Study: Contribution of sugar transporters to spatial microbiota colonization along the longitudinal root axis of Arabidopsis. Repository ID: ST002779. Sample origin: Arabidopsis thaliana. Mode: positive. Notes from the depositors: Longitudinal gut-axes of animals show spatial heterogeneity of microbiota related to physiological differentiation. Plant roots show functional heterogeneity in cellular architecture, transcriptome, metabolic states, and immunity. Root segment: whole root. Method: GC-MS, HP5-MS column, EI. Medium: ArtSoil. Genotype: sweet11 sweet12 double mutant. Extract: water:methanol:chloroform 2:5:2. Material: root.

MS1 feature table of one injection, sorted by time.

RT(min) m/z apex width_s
6.89 111.1 4.8e3 2
6.89 68.1 4.6e3 2
6.89 108.1 4.1e3 2
6.89 140.1 3.2e3 2
6.89 109.0 3.1e3 2
6.89 121.1 3.0e3 2
6.89 65.0 2.1e3 2
6.89 168.1 1.3e3 2
6.92 191.0 2.6e3 2
6.92 325.1 1.0e4 1
6.92 265.0 3.9e3 2
6.92 193.0 2.7e3 1
6.92 266.0 1.3e3 2
6.93 249.0 2.8e3 2
6.93 208.0 1.7e3 4
6.94 129.0 4.8e3 2
6.95 136.0 2.3e3 3
6.95 124.1 1.0e4 1
6.95 81.1 9.6e3 2
6.95 67.0 9.0e3 2
6.95 95.1 8.3e3 2
6.95 122.1 7.5e3 2
6.95 123.1 7.5e3 1
6.95 141.1 7.4e3 1
6.95 94.1 6.4e3 2
6.95 112.1 4.5e3 1
6.95 111.1 4.4e3 2
6.95 70.0 4.0e3 2
6.95 105.0 3.3e3 2
6.95 101.0 3.2e3 2
6.95 121.0 3.1e3 2
6.95 65.0 2.3e3 2
6.96 138.1 9.8e3 1
6.96 80.1 6.7e3 2
6.96 93.1 4.3e3 2
6.96 108.0 4.1e3 2
6.96 140.1 3.1e3 2
6.96 114.1 2.8e3 2
6.99 115.0 2.9e3 4
6.99 182.0 2.4e3 2
